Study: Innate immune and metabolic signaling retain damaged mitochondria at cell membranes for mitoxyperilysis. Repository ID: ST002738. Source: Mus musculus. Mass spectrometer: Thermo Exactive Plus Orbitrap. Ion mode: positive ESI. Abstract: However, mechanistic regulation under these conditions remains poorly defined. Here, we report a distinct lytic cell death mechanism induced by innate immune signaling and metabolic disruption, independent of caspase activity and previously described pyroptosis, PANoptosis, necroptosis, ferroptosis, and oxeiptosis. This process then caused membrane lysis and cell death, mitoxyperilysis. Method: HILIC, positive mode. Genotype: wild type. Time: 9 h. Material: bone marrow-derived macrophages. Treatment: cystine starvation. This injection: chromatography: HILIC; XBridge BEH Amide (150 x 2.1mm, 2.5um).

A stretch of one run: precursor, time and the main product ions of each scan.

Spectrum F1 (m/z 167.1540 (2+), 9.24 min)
| Mass | abundance |
| ----- | ----- |
| 70.0651 | 5 |
| 72.0808 | 6 |
| 79.0542 | 2 |
| 80.0494 | 2 |
| 81.0698 | 3 |
| 96.0807 | 18 |
| 98.0964 | 5 |
| 107.0854 | 3 |
| 112.1120 | 2 |
| 121.1011 | 3 |
| 122.0964 | 21 |
| 124.1120 | 14 |
| 135.1040 | 2 |
| 139.1230 | 2 |
| 149.0709 | 2 |
| 150.0549 | 7 |
| 150.1277 | 21 |
| 167.1542 | 100 |

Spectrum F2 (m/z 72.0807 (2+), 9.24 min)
| Mass | abundance |
| ----- | ----- |
| 55.0545 | 3 |
| 57.0576 | 1 |
| 72.0808 | 100 |

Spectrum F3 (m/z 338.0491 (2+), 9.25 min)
| Mass | abundance |
| ----- | ----- |
| 70.0651 | 26 |
| 80.9479 | 9 |
| 84.0806 | 9 |
| 91.0542 | 8 |
| 98.0234 | 7 |
| 116.0329 | 34 |
| 133.0648 | 23 |
| 154.0863 | 7 |
| 160.0425 | 12 |
| 162.0385 | 89 |
| 163.0416 | 38 |
| 174.0582 | 100 |
| 176.0704 | 53 |
| 177.0738 | 75 |
| 182.0812 | 27 |
| 183.0846 | 12 |
| 188.0734 | 11 |
| 191.1059 | 7 |

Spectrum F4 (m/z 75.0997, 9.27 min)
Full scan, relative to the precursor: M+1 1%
| Mass | abundance |
| ----- | ----- |
| 58.0290 | 1 |
| 75.0998 | 100 |

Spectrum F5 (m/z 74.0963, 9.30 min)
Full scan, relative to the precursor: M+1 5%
| Mass | abundance |
| ----- | ----- |
| 74.0600 | 1 |
| 74.0964 | 100 |

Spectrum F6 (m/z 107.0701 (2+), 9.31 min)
| Mass | abundance |
| ----- | ----- |
| 54.8825 | 3 |
| 56.9601 | 2 |
| 57.3771 | 3 |
| 61.5732 | 3 |
| 63.0441 | 14 |
| 63.2048 | 3 |
| 72.8285 | 3 |
| 89.0596 | 100 |
| 91.0543 | 6 |
| 97.8027 | 3 |
| 100.3730 | 3 |
| 107.0704 | 5 |

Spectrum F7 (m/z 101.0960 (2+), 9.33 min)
| Mass | abundance |
| ----- | ----- |
| 53.0025 | 6 |
| 55.0545 | 26 |
| 57.0702 | 100 |
| 59.0494 | 4 |
| 59.0606 | 25 |
| 60.0446 | 4 |

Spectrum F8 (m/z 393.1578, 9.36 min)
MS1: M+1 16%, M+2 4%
| Mass | abundance |
| ----- | ----- |
| 59.0606 | 100 |

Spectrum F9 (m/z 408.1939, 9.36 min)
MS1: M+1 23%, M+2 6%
| Mass | abundance |
| ----- | ----- |
| 74.0964 | 100 |
| 120.0808 | 11 |

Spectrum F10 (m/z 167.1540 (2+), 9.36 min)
| Mass | abundance |
| ----- | ----- |
| 68.0496 | 2 |
| 70.0651 | 5 |
| 72.0808 | 7 |
| 81.0698 | 3 |
| 96.0807 | 15 |
| 98.0964 | 5 |
| 107.0855 | 3 |
| 110.0965 | 2 |
| 112.1119 | 3 |
| 121.1011 | 2 |
| 122.0964 | 21 |
| 124.1121 | 14 |
| 126.1277 | 3 |
| 135.1041 | 2 |
| 149.0709 | 2 |
| 150.0550 | 6 |
| 150.1277 | 20 |
| 167.1542 | 100 |

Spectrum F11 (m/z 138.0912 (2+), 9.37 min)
| Mass | abundance |
| ----- | ----- |
| 110.0964 | 1 |
| 138.0914 | 100 |

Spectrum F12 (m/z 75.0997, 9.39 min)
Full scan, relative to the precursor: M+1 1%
| Mass | abundance |
| ----- | ----- |
| 58.0290 | 1 |
| 75.0998 | 100 |

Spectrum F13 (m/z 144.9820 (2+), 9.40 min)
| Mass | abundance |
| ----- | ----- |
| 57.0701 | 2 |
| 58.0654 | 27 |
| 62.9292 | 15 |
| 72.0808 | 3 |
| 86.0600 | 5 |
| 89.0596 | 3 |
| 100.1120 | 47 |
| 103.9554 | 4 |
| 121.9661 | 100 |

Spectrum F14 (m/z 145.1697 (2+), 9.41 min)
| Mass | abundance |
| ----- | ----- |
| 57.0701 | 3 |
| 58.0654 | 29 |
| 62.9292 | 15 |
| 72.0808 | 3 |
| 86.0600 | 6 |
| 89.0596 | 3 |
| 100.1120 | 49 |
| 103.9555 | 4 |
| 121.9661 | 100 |
| 145.1699 | 10 |

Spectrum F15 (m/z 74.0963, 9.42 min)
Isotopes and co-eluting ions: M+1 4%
| Mass | abundance |
| ----- | ----- |
| 74.0600 | 1 |
| 74.0964 | 100 |

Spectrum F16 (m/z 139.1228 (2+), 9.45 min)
| Mass | abundance |
| ----- | ----- |
| 68.0495 | 2 |
| 68.9972 | 11 |
| 70.0652 | 3 |
| 79.0542 | 2 |
| 80.9478 | 7 |
| 81.0697 | 2 |
| 84.0808 | 3 |
| 93.0699 | 2 |
| 94.0651 | 4 |
| 96.0807 | 17 |
| 97.0647 | 1 |
| 97.0760 | 9 |
| 98.0964 | 11 |
| 111.0076 | 7 |
| 111.0916 | 8 |
| 121.0396 | 14 |
| 122.0964 | 12 |
| 139.1229 | 100 |

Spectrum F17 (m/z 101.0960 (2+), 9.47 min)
| Mass | abundance |
| ----- | ----- |
| 53.0025 | 7 |
| 55.0545 | 25 |
| 57.0701 | 100 |
| 58.0653 | 2 |
| 59.0494 | 5 |
| 59.0606 | 17 |
| 60.0446 | 5 |

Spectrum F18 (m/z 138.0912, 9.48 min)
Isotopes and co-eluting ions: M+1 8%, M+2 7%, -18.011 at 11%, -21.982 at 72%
| Mass | abundance |
| ----- | ----- |
| 110.0963 | 1 |
| 138.0914 | 100 |

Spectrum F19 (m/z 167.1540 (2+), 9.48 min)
| Mass | abundance |
| ----- | ----- |
| 68.0495 | 2 |
| 70.0652 | 5 |
| 72.0808 | 7 |
| 81.0699 | 2 |
| 96.0807 | 14 |
| 98.0963 | 4 |
| 107.0854 | 3 |
| 110.0963 | 2 |
| 112.1122 | 2 |
| 121.1010 | 2 |
| 122.0964 | 18 |
| 124.1121 | 14 |
| 126.1277 | 3 |
| 135.1042 | 2 |
| 149.0711 | 2 |
| 150.0550 | 5 |
| 150.1277 | 21 |
| 167.1542 | 100 |

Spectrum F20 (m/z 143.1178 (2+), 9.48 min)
| Mass | abundance |
| ----- | ----- |
| 55.0545 | 2 |
| 57.0701 | 1 |
| 58.0654 | 3 |
| 59.0606 | 5 |
| 71.0604 | 5 |
| 72.0808 | 13 |
| 82.9448 | 1 |
| 84.0808 | 3 |
| 85.0648 | 1 |
| 86.0964 | 5 |
| 96.0807 | 3 |
| 98.0600 | 1 |
| 98.0964 | 5 |
| 100.1121 | 3 |
| 102.0913 | 2 |
| 125.1073 | 24 |
| 126.1277 | 4 |
| 143.1179 | 100 |

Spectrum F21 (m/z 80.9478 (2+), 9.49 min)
| Mass | abundance |
| ----- | ----- |
| 53.0389 | 40 |
| 54.0342 | 60 |
| 54.2056 | 2 |
| 55.5753 | 2 |
| 55.9371 | 2 |
| 56.8535 | 2 |
| 58.9653 | 2 |
| 61.0300 | 2 |
| 61.0780 | 3 |
| 62.4392 | 3 |
| 63.1815 | 3 |
| 66.1668 | 2 |
| 68.8695 | 3 |
| 75.3130 | 3 |
| 79.0542 | 52 |
| 80.9478 | 100 |
| 96.4797 | 3 |

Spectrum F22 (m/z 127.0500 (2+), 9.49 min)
| Mass | abundance |
| ----- | ----- |
| 54.0341 | 1 |
| 56.0498 | 2 |
| 57.0701 | 1 |
| 58.0654 | 2 |
| 70.0651 | 1 |
| 72.0808 | 3 |
| 81.0447 | 1 |
| 81.0698 | 2 |
| 82.0286 | 1 |
| 82.0480 | 3 |
| 82.0652 | 2 |
| 84.0444 | 7 |
| 84.0807 | 14 |
| 109.0396 | 6 |
| 109.0760 | 1 |
| 109.1012 | 1 |
| 110.0236 | 20 |
| 127.0501 | 100 |

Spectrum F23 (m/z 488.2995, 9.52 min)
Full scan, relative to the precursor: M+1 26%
| Mass | abundance |
| ----- | ----- |
| 74.0964 | 100 |

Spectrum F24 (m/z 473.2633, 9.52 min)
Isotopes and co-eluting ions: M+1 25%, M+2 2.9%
| Mass | abundance |
| ----- | ----- |
| 59.0606 | 100 |

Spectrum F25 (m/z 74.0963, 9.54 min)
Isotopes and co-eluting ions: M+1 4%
| Mass | abundance |
| ----- | ----- |
| 74.0600 | 1 |
| 74.0964 | 100 |

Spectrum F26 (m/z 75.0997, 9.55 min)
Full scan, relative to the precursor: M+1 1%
| Mass | abundance |
| ----- | ----- |
| 58.0290 | 1 |
| 75.0998 | 100 |

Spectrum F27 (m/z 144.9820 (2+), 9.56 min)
| Mass | abundance |
| ----- | ----- |
| 57.0701 | 3 |
| 58.0654 | 21 |
| 62.9292 | 14 |
| 72.0807 | 3 |
| 86.0600 | 4 |
| 89.0596 | 3 |
| 100.1120 | 38 |
| 103.9553 | 4 |
| 121.9661 | 100 |
| 144.9821 | 2 |

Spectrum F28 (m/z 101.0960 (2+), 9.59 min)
| Mass | abundance |
| ----- | ----- |
| 53.0025 | 6 |
| 55.0545 | 27 |
| 57.0701 | 100 |
| 59.0494 | 5 |
| 59.0606 | 18 |
| 60.0446 | 6 |

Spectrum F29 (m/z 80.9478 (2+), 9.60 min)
| Mass | abundance |
| ----- | ----- |
| 53.0389 | 28 |
| 54.0341 | 100 |
| 79.0542 | 29 |
| 80.9478 | 95 |

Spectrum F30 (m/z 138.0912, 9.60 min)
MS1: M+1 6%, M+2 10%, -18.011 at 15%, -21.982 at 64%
| Mass | abundance |
| ----- | ----- |
| 96.0442 | 1 |
| 110.0963 | 1 |
| 138.0913 | 100 |

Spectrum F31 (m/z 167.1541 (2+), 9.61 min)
| Mass | abundance |
| ----- | ----- |
| 68.0496 | 3 |
| 70.0652 | 5 |
| 72.0808 | 6 |
| 81.0699 | 2 |
| 94.0650 | 2 |
| 95.0854 | 2 |
| 96.0807 | 14 |
| 98.0964 | 4 |
| 107.0854 | 3 |
| 110.0963 | 2 |
| 112.1121 | 3 |
| 121.0841 | 6 |
| 122.0964 | 19 |
| 124.1121 | 13 |
| 126.1277 | 3 |
| 150.0549 | 4 |
| 150.1277 | 20 |
| 167.1542 | 100 |

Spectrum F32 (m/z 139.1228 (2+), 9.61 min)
| Mass | abundance |
| ----- | ----- |
| 68.0495 | 1 |
| 68.9972 | 11 |
| 70.0652 | 3 |
| 80.9479 | 10 |
| 81.0698 | 2 |
| 84.0807 | 3 |
| 93.0698 | 2 |
| 94.0651 | 4 |
| 96.0807 | 18 |
| 97.0647 | 2 |
| 97.0760 | 9 |
| 98.0964 | 10 |
| 110.0837 | 1 |
| 111.0076 | 7 |
| 111.0916 | 8 |
| 121.0397 | 3 |
| 122.0964 | 11 |
| 139.1230 | 100 |

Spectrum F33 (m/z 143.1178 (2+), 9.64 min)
| Mass | abundance |
| ----- | ----- |
| 55.0545 | 1 |
| 57.0701 | 1 |
| 58.0654 | 2 |
| 59.0606 | 4 |
| 69.0699 | 1 |
| 71.0604 | 5 |
| 72.0808 | 11 |
| 84.0808 | 4 |
| 85.0647 | 1 |
| 86.0963 | 5 |
| 96.0807 | 4 |
| 98.0599 | 1 |
| 98.0963 | 3 |
| 100.1120 | 2 |
| 102.0913 | 3 |
| 125.1073 | 24 |
| 126.1277 | 3 |
| 143.1179 | 100 |

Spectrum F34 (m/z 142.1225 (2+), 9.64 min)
| Mass | abundance |
| ----- | ----- |
| 55.0545 | 46 |
| 57.0701 | 100 |
| 59.0605 | 7 |
| 60.0446 | 8 |
| 69.0699 | 10 |
| 70.0651 | 5 |
| 72.0807 | 7 |
| 79.0541 | 5 |
| 83.0491 | 8 |
| 83.0855 | 13 |
| 96.0807 | 8 |
| 97.0647 | 16 |
| 98.0963 | 20 |
| 100.0505 | 12 |
| 100.0869 | 14 |
| 101.0959 | 8 |
| 114.0913 | 46 |
| 142.1226 | 33 |

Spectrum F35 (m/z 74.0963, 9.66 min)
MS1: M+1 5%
| Mass | abundance |
| ----- | ----- |
| 74.0600 | 1 |
| 74.0964 | 100 |

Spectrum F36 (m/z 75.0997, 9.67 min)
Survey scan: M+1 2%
| Mass | abundance |
| ----- | ----- |
| 58.0290 | 1 |
| 75.0998 | 100 |

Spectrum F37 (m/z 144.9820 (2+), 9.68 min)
| Mass | abundance |
| ----- | ----- |
| 57.0702 | 2 |
| 58.0654 | 18 |
| 62.9292 | 15 |
| 72.0808 | 2 |
| 86.0600 | 3 |
| 89.0597 | 2 |
| 100.1120 | 31 |
| 103.9555 | 4 |
| 121.9661 | 100 |
| 144.9822 | 2 |

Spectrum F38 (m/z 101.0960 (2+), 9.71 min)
| Mass | abundance |
| ----- | ----- |
| 53.0025 | 6 |
| 55.0545 | 26 |
| 57.0702 | 100 |
| 59.0494 | 4 |
| 59.0606 | 13 |
| 60.0446 | 5 |

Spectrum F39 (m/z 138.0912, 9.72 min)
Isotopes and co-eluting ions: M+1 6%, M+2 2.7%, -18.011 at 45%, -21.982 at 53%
| Mass | abundance |
| ----- | ----- |
| 110.0963 | 1 |
| 121.1011 | 1 |
| 138.0914 | 100 |

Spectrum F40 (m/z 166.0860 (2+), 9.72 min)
| Mass | abundance |
| ----- | ----- |
| 103.0542 | 4 |
| 107.0491 | 3 |
| 120.0808 | 100 |
| 124.0870 | 5 |
| 131.0491 | 3 |
| 166.0863 | 3 |

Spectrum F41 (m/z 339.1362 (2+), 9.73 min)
| Mass | abundance |
| ----- | ----- |
| 55.0545 | 35 |
| 57.0338 | 39 |
| 57.0701 | 33 |
| 67.0543 | 33 |
| 69.0699 | 86 |
| 71.0855 | 20 |
| 81.0698 | 43 |
| 83.0855 | 70 |
| 95.0855 | 54 |
| 97.1011 | 46 |
| 98.0600 | 22 |
| 104.0528 | 67 |
| 109.1012 | 24 |
| 120.0807 | 100 |
| 121.1011 | 29 |
| 135.1168 | 20 |
| 146.0634 | 36 |
| 166.0862 | 35 |

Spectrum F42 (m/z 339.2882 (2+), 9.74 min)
| Mass | abundance |
| ----- | ----- |
| 55.0545 | 26 |
| 57.0338 | 30 |
| 57.0701 | 25 |
| 61.0108 | 15 |
| 67.0543 | 23 |
| 69.0699 | 64 |
| 81.0698 | 31 |
| 83.0855 | 53 |
| 93.0698 | 15 |
| 95.0855 | 38 |
| 97.1011 | 34 |
| 98.0600 | 22 |
| 104.0528 | 66 |
| 109.1012 | 20 |
| 120.0807 | 100 |
| 121.1011 | 19 |
| 146.0634 | 34 |
| 166.0862 | 33 |

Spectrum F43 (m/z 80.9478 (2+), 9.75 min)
| Mass | abundance |
| ----- | ----- |
| 51.0114 | 2 |
| 53.0389 | 26 |
| 54.0342 | 89 |
| 63.6694 | 2 |
| 67.4285 | 2 |
| 70.2730 | 2 |
| 71.3122 | 2 |
| 77.1198 | 2 |
| 79.0542 | 49 |
| 80.9478 | 100 |
| 91.6218 | 3 |
| 92.2874 | 2 |

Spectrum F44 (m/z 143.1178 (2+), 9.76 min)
| Mass | abundance |
| ----- | ----- |
| 55.0546 | 2 |
| 57.0701 | 1 |
| 58.0654 | 2 |
| 59.0606 | 4 |
| 71.0604 | 6 |
| 72.0808 | 11 |
| 82.9448 | 1 |
| 84.0808 | 4 |
| 85.0647 | 1 |
| 86.0964 | 5 |
| 96.0807 | 3 |
| 98.0964 | 3 |
| 100.0756 | 1 |
| 100.1120 | 2 |
| 102.0913 | 3 |
| 125.1073 | 24 |
| 126.1277 | 3 |
| 143.1179 | 100 |

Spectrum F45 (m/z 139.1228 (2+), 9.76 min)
| Mass | abundance |
| ----- | ----- |
| 68.0495 | 3 |
| 68.9972 | 12 |
| 70.0651 | 3 |
| 79.0541 | 1 |
| 80.9478 | 8 |
| 81.0699 | 2 |
| 84.0807 | 3 |
| 94.0651 | 5 |
| 95.0855 | 1 |
| 96.0807 | 16 |
| 97.0760 | 10 |
| 98.0964 | 12 |
| 111.0076 | 9 |
| 111.0916 | 9 |
| 121.0396 | 1 |
| 122.0964 | 15 |
| 124.0995 | 1 |
| 139.1230 | 100 |

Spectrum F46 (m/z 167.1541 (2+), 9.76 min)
| Mass | abundance |
| ----- | ----- |
| 68.0496 | 4 |
| 70.0652 | 5 |
| 72.0808 | 7 |
| 80.0495 | 2 |
| 96.0807 | 14 |
| 98.0964 | 5 |
| 107.0855 | 3 |
| 110.0964 | 2 |
| 112.1120 | 2 |
| 120.0807 | 4 |
| 121.0841 | 24 |
| 122.0964 | 19 |
| 124.1121 | 14 |
| 126.1277 | 4 |
| 139.1232 | 2 |
| 150.0550 | 4 |
| 150.1277 | 22 |
| 167.1542 | 100 |

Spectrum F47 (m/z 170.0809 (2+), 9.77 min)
| Mass | abundance |
| ----- | ----- |
| 59.0606 | 3 |
| 68.0495 | 3 |
| 70.0652 | 7 |
| 92.0494 | 2 |
| 93.0572 | 2 |
| 111.0916 | 48 |
| 134.0600 | 17 |
| 152.0705 | 100 |
| 170.0811 | 19 |

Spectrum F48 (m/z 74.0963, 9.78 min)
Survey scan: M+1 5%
| Mass | abundance |
| ----- | ----- |
| 74.0601 | 1 |
| 74.0964 | 100 |

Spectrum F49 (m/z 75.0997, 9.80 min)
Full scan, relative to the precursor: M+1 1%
| Mass | abundance |
| ----- | ----- |
| 58.0290 | 1 |
| 75.0998 | 100 |

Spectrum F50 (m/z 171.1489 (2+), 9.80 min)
| Mass | abundance |
| ----- | ----- |
| 55.0546 | 5 |
| 58.0654 | 2 |
| 59.0606 | 2 |
| 68.0496 | 2 |
| 72.0444 | 44 |
| 72.0808 | 10 |
| 83.0855 | 12 |
| 86.0963 | 3 |
| 89.0709 | 74 |
| 100.1119 | 3 |
| 111.0916 | 4 |
| 112.0949 | 9 |
| 114.1278 | 3 |
| 126.1277 | 5 |
| 135.0634 | 8 |
| 153.0739 | 50 |
| 153.1387 | 5 |
| 171.1491 | 100 |

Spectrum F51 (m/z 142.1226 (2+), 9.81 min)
| Mass | abundance |
| ----- | ----- |
| 55.0545 | 40 |
| 57.0701 | 100 |
| 59.0606 | 6 |
| 60.0446 | 12 |
| 69.0699 | 5 |
| 72.0807 | 6 |
| 83.0491 | 14 |
| 83.0854 | 10 |
| 96.0807 | 5 |
| 97.0647 | 8 |
| 98.0964 | 19 |
| 100.0504 | 4 |
| 100.0868 | 7 |
| 101.0960 | 8 |
| 114.0913 | 23 |
| 124.1120 | 3 |
| 142.1227 | 33 |

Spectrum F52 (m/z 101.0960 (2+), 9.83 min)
| Mass | abundance |
| ----- | ----- |
| 53.0025 | 7 |
| 55.0545 | 26 |
| 57.0702 | 100 |
| 59.0494 | 5 |
| 59.0606 | 13 |
| 60.0446 | 5 |

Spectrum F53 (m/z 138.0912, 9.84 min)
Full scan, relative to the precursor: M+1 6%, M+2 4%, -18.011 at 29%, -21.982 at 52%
| Mass | abundance |
| ----- | ----- |
| 110.0965 | 1 |
| 138.0914 | 100 |

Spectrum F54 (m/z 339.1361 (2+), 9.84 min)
| Mass | abundance |
| ----- | ----- |
| 55.0545 | 14 |
| 57.0338 | 15 |
| 57.0702 | 15 |
| 61.0109 | 18 |
| 67.0544 | 13 |
| 69.0699 | 31 |
| 81.0699 | 19 |
| 83.0855 | 21 |
| 95.0855 | 17 |
| 97.1012 | 18 |
| 98.0600 | 21 |
| 104.0528 | 69 |
| 120.0808 | 100 |
| 121.1011 | 11 |
| 128.0528 | 11 |
| 136.0618 | 15 |
| 146.0634 | 38 |
| 166.0862 | 37 |

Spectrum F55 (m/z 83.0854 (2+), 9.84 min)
| Mass | abundance |
| ----- | ----- |
| 53.0026 | 3 |
| 53.0390 | 3 |
| 55.0546 | 100 |
| 56.0498 | 10 |
| 83.0855 | 10 |

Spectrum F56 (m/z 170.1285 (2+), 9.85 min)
| Mass | abundance |
| ----- | ----- |
| 70.0652 | 3 |
| 111.0916 | 18 |
| 134.0600 | 18 |
| 152.0706 | 100 |
| 170.1288 | 2 |

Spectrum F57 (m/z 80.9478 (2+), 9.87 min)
| Mass | abundance |
| ----- | ----- |
| 53.0390 | 19 |
| 54.0342 | 76 |
| 79.0542 | 22 |
| 80.9479 | 100 |

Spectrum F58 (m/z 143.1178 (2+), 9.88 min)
| Mass | abundance |
| ----- | ----- |
| 55.0545 | 1 |
| 57.0701 | 1 |
| 58.0654 | 2 |
| 59.0606 | 5 |
| 71.0604 | 6 |
| 72.0808 | 12 |
| 82.9448 | 1 |
| 83.0854 | 1 |
| 84.0808 | 4 |
| 85.0647 | 1 |
| 86.0964 | 4 |
| 96.0807 | 3 |
| 98.0964 | 3 |
| 100.1120 | 3 |
| 102.0915 | 3 |
| 125.1074 | 24 |
| 126.1278 | 3 |
| 143.1179 | 100 |

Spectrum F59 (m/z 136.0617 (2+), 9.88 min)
| Mass | abundance |
| ----- | ----- |
| 91.0542 | 3 |
| 119.0351 | 1 |
| 119.0493 | 1 |
| 136.0618 | 100 |

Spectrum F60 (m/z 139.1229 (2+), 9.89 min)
| Mass | abundance |
| ----- | ----- |
| 68.0496 | 2 |
| 68.9972 | 11 |
| 70.0652 | 2 |
| 79.0542 | 1 |
| 80.9478 | 12 |
| 81.0698 | 1 |
| 84.0807 | 3 |
| 93.0698 | 2 |
| 94.0652 | 4 |
| 96.0807 | 19 |
| 97.0647 | 1 |
| 97.0760 | 9 |
| 98.0964 | 10 |
| 110.0838 | 1 |
| 111.0077 | 7 |
| 111.0916 | 7 |
| 122.0964 | 14 |
| 139.1230 | 100 |
